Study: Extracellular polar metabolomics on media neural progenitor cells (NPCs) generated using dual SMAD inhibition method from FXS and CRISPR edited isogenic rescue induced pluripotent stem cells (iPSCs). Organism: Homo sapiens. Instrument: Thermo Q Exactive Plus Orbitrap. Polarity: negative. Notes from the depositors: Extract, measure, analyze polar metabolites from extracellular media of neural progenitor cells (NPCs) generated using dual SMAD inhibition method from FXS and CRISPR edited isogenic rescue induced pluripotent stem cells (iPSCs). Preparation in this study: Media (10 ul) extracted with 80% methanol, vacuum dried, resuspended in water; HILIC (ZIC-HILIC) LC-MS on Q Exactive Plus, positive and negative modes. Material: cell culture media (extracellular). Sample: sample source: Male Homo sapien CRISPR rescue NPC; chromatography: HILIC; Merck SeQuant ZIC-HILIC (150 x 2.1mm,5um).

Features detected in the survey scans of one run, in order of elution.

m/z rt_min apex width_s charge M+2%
188.056 8.41 2.1e5 21 - -
94.983 8.41 1.7e5 10 - -
150.041 8.41 8.4e4 10 - -
285.082 8.41 7.4e4 10 - -
153.066 8.41 6.9e4 19 - -
534.205 8.41 8.8e4 13 1 -
496.179 8.43 2.4e5 11 1 -
382.989 8.43 1.0e5 11 - -
181.061 8.43 9.3e4 21 - -
172.969 8.43 7.8e4 16 - -
509.161 8.43 6.0e4 9 - -
212.056 8.46 7.3e5 20 1 -
135.029 8.46 1.4e5 10 - -
255.070 8.46 8.1e4 37 - -
157.030 8.46 6.2e4 7 - -
71.012 8.48 4.1e5 63 - -
94.976 8.48 1.6e5 6 - -
254.067 8.50 6.5e5 32 - -
155.946 8.50 3.5e5 14 - -
265.083 8.50 1.7e5 13 - -
154.050 8.50 1.1e5 66 - -
199.062 8.50 1.1e5 11 - -
205.072 8.50 1.1e5 13 - -
141.066 8.50 9.8e4 21 - -
137.071 8.50 8.0e4 14 - -
215.093 8.50 7.5e4 7 - -
118.008 8.50 6.7e4 11 - -
169.061 8.50 6.6e4 6 - -
154.959 8.53 8.8e4 19 - -
209.934 8.53 7.5e4 6 - -
172.949 8.53 7.4e4 9 - -
258.071 8.53 7.3e4 7 - -
194.939 8.53 7.1e4 9 - -
143.070 8.53 6.4e4 20 - -
179.045 8.53 6.0e4 7 - -
446.152 8.55 3.8e5 9 1 5
74.992 8.55 3.6e5 29 - -
272.087 8.55 2.6e5 7 1 -
235.072 8.55 2.2e5 27 - -
148.014 8.55 1.1e5 151 - -
364.889 8.55 6.5e4 9 - -
197.092 8.55 6.3e4 11 - -
236.056 8.56 5.1e5 24 1 -
284.099 8.58 3.4e5 10 1 -
231.060 8.58 3.3e5 7 1 -
337.968 8.58 1.5e5 10 - -
145.990 8.58 9.6e4 14 - -
93.008 8.60 6.9e5 6 - -
110.035 8.60 6.9e5 6 - -
81.044 8.60 6.8e5 17 - -
175.062 8.60 6.8e5 6 - -
124.050 8.60 6.4e5 6 - -
82.040 8.60 6.0e5 6 - -
172.062 8.60 5.7e5 6 - -
189.077 8.60 5.5e5 6 - -
149.046 8.60 5.5e5 10 - -
105.037 8.60 5.3e5 14 - -
162.066 8.60 5.1e5 6 - -
177.077 8.60 5.0e5 6 - -
187.062 8.60 4.9e5 6 - -
173.046 8.60 4.9e5 6 - -
119.024 8.60 4.8e5 4 - -
144.056 8.60 4.2e5 6 - -
173.082 8.60 4.1e5 6 - -
133.040 8.60 4.0e5 6 - -
202.073 8.60 4.0e5 17 - -
146.035 8.60 3.9e5 6 - -
99.019 8.60 3.9e5 10 - -
190.073 8.60 3.9e5 6 - -
160.051 8.60 3.9e5 10 - -
198.078 8.60 3.9e5 19 - -
138.066 8.60 3.5e5 16 - -
146.071 8.60 3.4e5 11 - -
94.003 8.60 3.3e5 4 - -
158.046 8.60 3.3e5 10 - -
120.019 8.60 3.2e5 6 - -
164.046 8.60 3.1e5 4 - -
210.078 8.60 3.0e5 10 - -
108.055 8.60 2.9e5 4 - -
116.024 8.60 2.9e5 10 - -
123.019 8.60 2.9e5 4 - -
214.073 8.60 2.9e5 16 - -
150.030 8.60 2.8e5 6 - -
152.045 8.60 2.8e5 6 - -
201.077 8.60 2.7e5 16 - -
135.030 8.60 2.7e5 10 - -
225.089 8.60 2.6e5 4 1 -
228.088 8.60 2.5e5 4 - -
183.067 8.60 2.5e5 4 - -
96.055 8.60 2.4e5 6 - -
166.061 8.60 2.3e5 11 - -
89.013 8.60 2.3e5 4 - -
191.057 8.60 2.3e5 6 - -
185.082 8.60 2.3e5 6 - -
174.066 8.60 2.2e5 6 - -
111.055 8.60 2.2e5 16 - -
119.060 8.60 2.1e5 10 - -
156.056 8.60 2.1e5 4 - -
134.071 8.60 2.1e5 6 - -
203.093 8.60 2.1e5 6 - -
200.093 8.60 2.1e5 10 - -
204.088 8.60 2.1e5 6 - -
199.073 8.60 2.0e5 6 - -
178.061 8.60 2.0e5 4 - -
212.093 8.60 2.0e5 4 - -
94.991 8.60 2.0e5 6 - -
164.082 8.60 1.9e5 6 - -
177.040 8.60 1.9e5 9 - -
140.045 8.60 1.9e5 4 - -
138.030 8.60 1.8e5 4 - -
148.062 8.60 1.8e5 19 - -
191.093 8.60 1.8e5 4 - -
243.100 8.60 1.8e5 4 - -
279.000 8.60 1.7e5 11 - -
176.057 8.60 1.7e5 4 - -
169.051 8.60 1.7e5 10 - -
151.062 8.60 1.7e5 10 - -
110.043 8.60 1.7e5 4 - -
162.077 8.60 1.5e5 14 - -
203.057 8.60 1.5e5 10 - -
226.073 8.60 1.4e5 9 - -
104.030 8.60 1.4e5 6 - -
230.104 8.60 1.4e5 4 - -
155.035 8.60 1.3e5 9 - -
239.105 8.60 1.3e5 20 - -
240.089 8.60 1.3e5 8 - -
153.029 8.60 1.3e5 13 - -
232.084 8.60 1.1e5 4 - -
189.041 8.60 1.1e5 14 - -
213.078 8.60 1.1e5 16 - -
252.100 8.60 1.1e5 5 - -
176.046 8.60 1.0e5 4 - -
193.035 8.60 1.0e5 27 - -
100.003 8.60 1.0e5 6 - -
182.012 8.60 1.0e5 14 - -
187.097 8.60 8.9e4 7 - -
282.111 8.60 8.8e4 4 - -
257.116 8.60 8.7e4 6 - -
162.041 8.60 8.4e4 9 - -
267.100 8.60 8.1e4 23 - -
221.067 8.60 7.2e4 4 - -
84.044 8.60 7.0e4 9 - -
239.068 8.60 6.6e4 4 - -
249.089 8.60 6.5e4 9 - -
226.084 8.60 6.4e4 3 - -
159.992 8.60 6.3e4 6 - -
259.095 8.60 5.9e4 4 - -
270.111 8.60 5.9e4 4 - -
227.068 8.60 5.9e4 4 - -
150.022 8.62 3.2e5 11 - -
72.008 8.62 2.9e5 14 - -
355.978 8.62 2.8e5 11 1 -
488.163 8.62 2.8e5 11 1 5
279.997 8.62 1.6e5 8 - -
104.038 8.62 1.2e5 7 - -
164.001 8.62 9.3e4 10 - -
224.056 8.62 7.8e4 37 - -
167.034 8.62 6.6e4 7 - -
314.097 8.62 6.3e4 13 - -
301.053 8.62 6.2e4 19 - -
247.990 8.62 5.8e4 6 - -
295.052 8.63 6.6e4 13 - -
139.006 8.65 1.6e5 27 - -
94.976 8.65 1.6e5 4 - -
166.017 8.65 1.5e5 101 - -
273.070 8.65 1.5e5 10 1 -
273.058 8.65 1.2e5 10 1 30
144.014 8.65 9.4e4 9 - -
116.906 8.65 7.6e4 6 - -
134.016 8.65 7.1e4 17 - -
411.057 8.65 6.9e4 24 - -
117.054 8.65 6.9e4 10 - -
337.051 8.65 1.5e5 10 - -
397.989 8.67 4.8e5 11 - -
315.081 8.67 3.8e5 7 1 -
320.011 8.67 2.6e5 10 - -
147.042 8.67 2.1e5 11 - -
94.982 8.67 1.8e5 19 - -
78.973 8.67 7.8e4 9 - -
331.046 8.67 7.5e4 10 - -
359.045 8.67 7.1e4 11 - -
168.027 8.70 4.2e5 14 - -
135.030 8.70 1.5e5 6 - -
337.063 8.70 1.4e5 9 1 -
297.022 8.70 9.6e4 10 - -
94.971 8.70 9.2e4 13 - -
379.978 8.70 6.3e4 11 1 -
506.087 8.70 5.9e4 7 - -
353.028 8.70 7.7e4 10 - -
130.050 8.72 4.1e5 13 - -
315.069 8.72 1.5e5 9 1 33
165.066 8.72 1.0e5 33 - -
176.057 8.72 9.4e4 17 - -
398.989 8.72 9.4e4 10 - -
156.029 8.72 9.1e4 17 - -
213.077 8.72 8.7e4 7 - -
136.990 8.72 7.0e4 16 - -
94.976 8.74 1.7e5 10 - -
135.029 8.74 1.5e5 7 - -
94.003 8.74 1.3e5 6 - -
186.025 8.74 1.1e5 10 - -
158.035 8.74 1.1e5 6 - -
267.012 8.74 1.0e5 10 - -
161.082 8.74 9.5e4 7 - -
181.050 8.74 8.6e4 9 - -
179.034 8.74 8.2e4 14 - -
189.041 8.74 7.7e4 6 - -
133.991 8.74 7.6e4 43 - -
95.009 8.74 7.3e4 7 - -
466.869 8.74 7.0e4 32 - -
142.040 8.74 6.8e4 6 - -
208.020 8.74 6.6e4 9 - -
152.034 8.74 6.5e4 23 - -
80.964 8.77 5.5e5 32 - -
82.028 8.77 4.5e5 36 - -
74.992 8.77 3.3e5 4 - -
120.995 8.77 7.6e4 7 - -
187.108 8.77 6.5e4 11 - -
84.044 8.77 6.4e4 9 - -
247.039 8.77 6.2e4 10 - -
323.035 8.77 6.1e4 10 - -
129.031 8.79 3.9e5 63 - -
135.970 8.79 2.3e5 102 - -
156.066 8.79 7.1e4 26 - -
182.963 8.79 6.7e4 9 - -
188.093 8.79 6.3e4 11 - -
118.903 8.79 6.2e4 11 - -
301.066 8.80 8.9e4 9 - -
94.976 8.84 1.9e5 14 - -
91.029 8.86 7.0e5 7 - -
148.051 8.86 7.0e5 9 - -
116.070 8.86 5.0e5 187 - -
116.024 8.86 2.2e5 6 - -
383.973 8.86 2.1e5 11 1 7
135.029 8.86 1.5e5 20 - -
134.071 8.86 1.4e5 16 - -
96.055 8.86 1.2e5 16 - -
287.050 8.86 1.1e5 10 - -
178.061 8.86 1.1e5 6 - -
164.082 8.86 1.0e5 13 - -
126.019 8.86 9.5e4 17 - -
176.082 8.86 9.1e4 6 - -
175.953 8.86 7.7e4 7 - -
128.932 8.89 4.9e5 7 - -
94.977 8.89 1.7e5 10 - -
200.093 8.89 1.5e5 7 - -
183.067 8.89 1.2e5 16 - -
156.056 8.89 9.7e4 11 - -
182.046 8.89 8.8e4 22 - -
165.077 8.89 8.8e4 9 - -
305.996 8.89 8.4e4 10 - -
150.041 8.89 7.8e4 55 - -
176.046 8.89 7.5e4 6 - -
135.019 8.89 7.3e4 6 - -
133.026 8.89 7.1e4 13 - -
162.030 8.89 7.1e4 7 - -
461.951 8.89 7.1e4 13 1 -
185.045 8.89 7.0e4 6 - -
158.035 8.89 6.9e4 6 - -
191.093 8.89 6.6e4 7 - -
157.013 8.91 4.0e5 32 - -
154.011 8.91 2.5e5 14 - -
112.015 8.91 1.7e5 12 - -
199.061 8.91 1.1e5 19 - -
205.072 8.91 9.2e4 12 - -
172.009 8.91 9.1e4 13 - -
171.077 8.91 8.7e4 26 - -
95.009 8.91 8.1e4 42 - -
96.044 8.91 7.5e4 16 - -
180.066 8.91 7.5e4 36 - -
150.055 8.91 7.3e4 23 - -
153.030 8.91 7.1e4 30 - -
91.039 8.91 6.8e4 14 - -
327.978 8.91 6.7e4 9 - -
141.066 8.91 6.6e4 23 - -
363.984 8.93 1.2e5 23 - -
474.147 8.93 9.4e4 16 - -
153.055 8.93 7.3e4 20 - -
192.066 8.93 5.9e4 14 - -
178.072 8.93 5.8e4 10 - -
209.934 8.96 1.1e5 75 - -
136.039 8.96 8.1e4 33 - -
210.931 8.98 4.1e5 88 - -
76.990 8.98 8.8e4 7 - -
172.949 8.98 8.7e4 7 - -
287.912 8.98 7.8e4 66 - -
190.017 9.03 5.2e5 32 1 -
94.976 9.03 1.7e5 10 - -
172.969 9.03 1.1e5 9 - -
94.970 9.03 8.8e4 12 - -
441.961 9.03 7.2e4 23 - -
170.081 9.03 6.8e4 12 - -
132.041 9.03 6.6e4 17 - -
286.912 9.05 4.3e5 70 - -
239.140 9.05 2.2e5 156 - -
288.909 9.05 2.1e5 69 - -
172.949 9.05 9.3e4 6 - -
260.024 9.05 8.6e4 9 - -
274.105 9.05 8.0e4 10 - -
140.985 9.05 6.3e4 10 - -
122.043 9.05 6.1e4 9 - -
180.033 9.08 7.6e4 13 - -
167.034 9.08 5.8e4 10 - -
74.992 9.10 4.3e5 49 - -
377.086 9.10 1.2e5 22 - -
154.086 9.10 6.7e4 35 - -
146.027 9.10 6.5e4 7 - -
152.034 9.10 6.3e4 16 - -
181.061 9.10 5.9e4 16 - -
296.038 9.11 1.9e5 23 - -
91.029 9.13 4.6e5 10 - -
147.029 9.13 2.9e5 45 - -
364.889 9.13 1.0e5 50 - -
195.905 9.13 7.0e4 19 - -
132.867 9.13 6.0e4 13 - -
137.986 9.15 7.1e4 10 - -
140.965 9.15 6.7e4 23 - -
156.066 9.15 6.4e4 23 - -
162.959 9.15 6.2e4 10 - -
130.035 9.17 9.1e4 85 - -
136.990 9.17 6.9e4 16 - -
91.029 9.20 6.8e5 4 - -
94.976 9.20 2.0e5 17 - -
201.077 9.20 1.7e5 10 - -
116.024 9.20 1.7e5 27 - -
164.046 9.20 1.5e5 24 - -
162.077 9.20 1.1e5 30 - -
191.056 9.20 1.0e5 16 - -
132.037 9.20 9.1e4 106 - -
221.067 9.20 8.8e4 14 - -
199.061 9.20 8.7e4 24 - -
203.057 9.20 8.6e4 6 - -
96.044 9.20 7.9e4 20 - -
134.041 9.20 7.2e4 7 - -
78.973 9.20 7.1e4 35 - -
158.126 9.20 6.5e4 12 - -
213.077 9.20 6.3e4 12 - -
111.044 9.20 6.1e4 35 - -
74.989 9.20 6.0e4 9 - -
133.050 9.22 5.2e5 56 - -
172.949 9.22 1.1e5 7 - -
123.901 9.25 1.4e5 78 - -
102.026 9.25 7.8e4 46 - -
114.935 9.25 6.3e4 24 - -
132.019 9.27 8.4e4 7 - -
138.030 9.27 7.8e4 16 - -
191.093 9.27 6.2e4 7 - -
91.039 9.27 6.2e4 19 - -
90.985 9.29 1.2e5 10 - -
156.951 9.29 1.0e5 99 - -
79.956 9.29 8.2e4 68 - -
185.111 9.29 8.2e4 103 - -
163.049 9.29 7.2e4 7 - -
78.958 9.29 5.9e4 29 - -
124.039 9.32 5.6e5 17 - -
91.029 9.32 5.3e5 6 - -
259.013 9.32 9.4e4 14 - -
131.090 9.32 7.7e4 56 - -
150.055 9.32 6.1e4 23 - -
232.937 9.32 6.1e4 12 - -
187.108 9.32 5.9e4 7 - -
80.964 9.34 5.3e5 14 - -
145.013 9.34 5.2e5 12 - -
120.065 9.34 3.7e5 46 - -
151.984 9.34 1.4e5 17 - -
120.019 9.34 1.2e5 10 - -
150.030 9.34 1.2e5 16 - -
166.061 9.34 1.1e5 13 - -
152.045 9.34 1.0e5 22 - -
172.949 9.34 8.4e4 6 - -
167.996 9.34 8.3e4 9 - -
165.077 9.34 7.7e4 16 - -
133.059 9.34 7.7e4 7 - -
133.991 9.34 7.0e4 45 - -
158.126 9.34 6.1e4 16 - -
136.990 9.34 5.9e4 16 - -
120.011 9.37 5.3e5 17 - -
260.999 9.37 3.1e5 19 - -
117.054 9.37 6.9e4 37 - -
180.033 9.39 8.3e4 22 - -
241.012 9.40 2.4e5 14 - -
240.020 9.41 1.8e5 17 - -
146.024 9.41 9.7e4 49 - -
136.935 9.41 7.7e4 37 - -
205.072 9.41 6.9e4 7 - -
352.858 9.41 6.0e4 10 - -
120.995 9.44 9.3e4 14 - -
268.902 9.44 6.4e4 22 - -
134.071 9.44 6.1e4 7 - -
89.036 9.46 3.4e5 7 - -
370.869 9.46 2.8e5 112 - -
294.888 9.46 2.1e5 114 - -
164.071 9.46 1.3e5 70 - -
172.965 9.46 1.2e5 19 - -
133.059 9.46 7.8e4 6 - -
103.002 9.49 5.0e5 7 - -
172.963 9.49 9.8e4 16 - -
172.949 9.49 8.9e4 9 - -
140.964 9.49 7.2e4 12 - -
180.066 9.49 6.8e4 17 - -
